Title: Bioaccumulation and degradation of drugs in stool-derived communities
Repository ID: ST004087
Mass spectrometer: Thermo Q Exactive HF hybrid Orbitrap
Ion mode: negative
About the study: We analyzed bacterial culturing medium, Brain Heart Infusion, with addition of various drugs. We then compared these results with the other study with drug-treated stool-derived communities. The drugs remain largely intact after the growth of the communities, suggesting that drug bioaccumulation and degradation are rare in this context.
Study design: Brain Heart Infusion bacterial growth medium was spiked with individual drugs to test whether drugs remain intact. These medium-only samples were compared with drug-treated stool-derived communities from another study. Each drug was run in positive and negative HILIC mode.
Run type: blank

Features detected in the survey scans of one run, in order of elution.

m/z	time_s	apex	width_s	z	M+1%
303.896	164	3.0e4	10	-	-
271.021	164	2.6e4	4	-	-
151.039	164	2.2e4	3	-	-
410.823	164	2.2e4	4	-	-
323.014	164	3.0e4	26	-	-
398.887	164	2.4e4	4	-	-
284.841	164	2.2e4	2	-	-
164.956	165	1.7e5	11	-	-
180.899	165	1.7e5	12	-	-
349.867	165	7.2e4	11	-	-
435.894	165	3.0e4	5	-	-
206.988	165	2.6e4	5	-	-
349.013	165	2.4e4	2	-	-
96.969	165	2.6e5	9	-	-
207.918	165	1.1e5	7	-	-
388.842	165	4.9e4	6	-	-
257.857	165	4.5e4	14	-	-
317.830	165	2.9e4	5	-	-
351.868	165	2.8e4	5	-	-
280.989	165	2.7e4	6	-	-
138.906	165	2.5e4	6	-	-
200.858	165	2.4e4	6	-	-
214.859	165	2.3e4	3	-	-
240.911	165	1.4e5	7	-	-
264.882	165	5.1e4	10	-	-
285.909	165	4.4e4	6	-	-
315.833	165	3.7e4	5	-	-
229.901	165	3.7e4	7	-	-
474.834	165	3.4e4	5	-	-
191.928	165	2.9e4	2	-	-
234.158	165	2.6e4	10	-	-
324.908	165	2.5e4	5	-	-
190.932	165	2.1e4	2	-	-
408.823	165	7.1e4	6	-	-
182.896	165	5.5e4	12	-	-
325.844	165	3.6e4	12	-	-
148.938	165	3.3e4	5	-	-
305.885	165	2.7e4	6	-	-
188.912	165	2.6e4	10	-	-
310.931	165	2.5e4	5	-	-
410.864	165	2.5e4	6	-	-
119.946	166	1.3e5	13	-	-
367.907	166	1.0e5	14	-	-
132.867	166	8.9e4	13	-	-
232.944	166	7.3e4	11	-	-
187.861	166	3.3e4	5	-	-
163.928	166	2.5e4	6	-	-
290.854	166	2.5e4	5	-	-
332.869	166	4.3e4	8	-	-
170.833	166	3.6e4	3	-	-
372.808	166	3.4e4	6	-	-
209.919	166	2.6e4	5	-	-
205.009	166	2.3e4	12	-	-
141.030	166	2.3e4	8	-	-
215.877	166	8.1e4	12	-	-
275.906	166	5.3e4	3	-	-
254.926	166	5.1e4	9	-	-
170.870	166	5.0e4	8	-	-
121.943	166	4.9e4	19	-	-
142.981	166	4.5e4	14	-	-
162.838	166	3.9e4	12	-	-
160.841	166	3.8e4	9	-	-
343.894	166	3.7e4	5	-	-
387.115	166	3.2e4	2	-	-
172.867	166	2.7e4	11	-	-
312.927	166	2.6e4	4	-	-
172.088	167	2.4e5	2	-	-
240.076	167	1.1e5	2	-	-
91.004	167	5.3e4	3	-	-
338.859	167	4.9e4	6	-	-
214.879	167	4.8e4	19	-	-
91.006	167	3.1e4	3	-	-
102.933	167	3.0e4	6	-	-
218.080	167	1.3e5	2	-	-
112.990	167	6.7e4	3	-	-
286.068	167	4.9e4	2	-	-
135.010	167	2.6e4	15	-	-
119.024	167	2.4e4	2	-	-
103.976	167	1.3e5	11	-	-
252.985	167	1.1e5	3	-	-
342.954	167	7.5e4	3	-	-
149.086	167	6.8e4	2	-	-
379.004	167	5.3e4	2	-	-
341.005	167	2.4e4	2	-	-
269.035	168	2.2e5	2	-	-
311.017	168	1.4e5	3	-	-
196.950	168	1.2e5	2	-	-
167.009	168	1.2e5	2	-	-
373.073	168	1.2e5	2	-	-
101.980	168	1.1e5	17	-	-
274.967	168	1.1e5	3	-	-
144.978	168	9.2e4	4	-	-
315.970	168	8.5e4	3	-	-
285.964	168	8.1e4	2	-	-
390.871	168	7.6e4	4	-	-
295.000	168	7.4e4	3	-	-
174.035	168	7.0e4	3	-	-
254.985	168	6.3e4	2	-	-
208.979	168	5.8e4	2	-	-
111.007	168	4.5e4	3	-	-
103.003	168	3.4e4	4	-	-
72.008	168	2.8e4	7	-	-
86.024	168	2.7e4	9	-	-
112.040	168	2.2e4	7	-	-
236.091	168	2.7e5	2	-	-
227.013	168	2.3e5	3	-	-
75.030	168	1.9e5	2	-	-
268.027	168	1.9e5	2	-	-
305.012	168	1.9e5	2	-	-
383.028	168	1.7e5	2	-	-
317.041	168	1.7e5	2	-	-
162.989	168	1.3e5	3	-	-
280.028	168	1.2e5	2	-	-
185.006	168	1.0e5	3	-	-
133.013	168	9.0e4	2	-	-
153.000	168	7.8e4	2	-	-
73.014	168	7.3e4	2	-	-
205.030	168	7.2e4	3	-	-
293.988	168	7.0e4	2	-	-
276.089	168	6.8e4	2	-	-
319.037	168	5.6e4	3	-	-
260.019	168	4.2e4	2	-	-
297.925	168	3.9e4	4	-	-
119.053	168	3.4e4	19	-	-
331.022	168	3.2e4	4	-	-
176.038	168	2.4e4	5	-	-
68.984	168	2.4e4	18	-	-
147.029	169	1.9e5	3	-	-
233.930	169	1.4e5	3	-	-
313.046	169	1.1e5	2	-	-
188.941	169	1.1e5	3	-	-
90.987	169	9.8e4	6	-	-
278.102	169	8.9e4	2	-	-
170.990	169	8.2e4	3	-	-
310.038	169	7.9e4	2	-	-
185.947	169	6.5e4	3	-	-
186.934	169	6.2e4	4	-	-
111.008	169	6.1e4	2	-	-
221.903	169	4.4e4	6	-	-
131.045	169	4.2e4	6	-	-
245.971	169	3.6e4	2	-	-
172.910	169	3.5e4	8	-	-
135.029	169	3.4e4	4	-	-
317.006	169	3.3e4	4	-	-
143.951	169	3.2e4	3	-	-
121.010	169	2.9e4	3	-	-
299.016	169	2.8e4	14	-	-
235.003	169	2.7e4	3	-	-
143.071	169	2.6e4	5	-	-
186.989	169	2.7e5	2	-	-
216.854	169	2.4e5	22	-	-
130.047	169	2.0e5	2	-	-
263.058	169	1.8e5	2	-	-
205.000	169	1.7e5	2	-	-
285.040	169	1.5e5	2	-	-
207.023	169	1.5e5	3	-	-
353.056	169	1.4e5	2	-	-
238.961	169	1.3e5	2	-	-
291.006	169	1.1e5	3	-	-
247.042	169	1.1e5	2	-	-
248.922	169	1.0e5	3	-	-
379.033	169	9.3e4	2	-	-
369.078	169	8.3e4	2	-	-
357.980	169	7.2e4	2	-	-
318.100	169	6.4e4	2	-	-
271.021	169	5.2e4	2	-	-
377.039	169	4.9e4	2	-	-
151.076	169	4.7e4	2	-	-
150.061	169	4.5e4	2	-	-
115.943	169	4.5e4	6	-	-
265.980	169	4.0e4	2	-	-
115.897	169	3.8e4	18	-	-
115.003	169	3.8e4	3	-	-
267.010	169	3.8e4	5	-	-
333.018	169	3.6e4	5	-	-
142.943	169	3.3e4	4	-	-
143.915	169	2.8e4	4	-	-
383.016	169	2.4e4	5	-	-
173.002	169	2.4e4	4	-	-
353.024	169	2.2e4	7	-	-
204.993	169	2.2e4	2	-	-
269.024	169	2.5e5	2	-	-
94.994	169	2.4e5	5	-	-
288.983	169	2.2e5	3	-	-
365.083	169	1.8e5	2	-	-
375.038	169	1.6e5	2	-	-
316.977	169	1.5e5	2	-	-
256.024	169	7.9e4	3	-	-
217.854	169	5.8e4	3	-	-
300.961	169	5.2e4	2	-	-
202.997	169	4.4e4	5	-	-
150.001	169	2.9e4	9	-	-
113.007	170	2.0e5	4	-	-
307.022	170	1.5e5	3	-	-
140.985	170	1.1e5	7	-	-
229.005	170	7.3e4	3	-	-
384.965	170	6.9e4	1	-	-
318.977	170	5.8e4	2	-	-
274.891	170	4.7e4	4	-	-
375.009	170	4.1e4	2	-	-
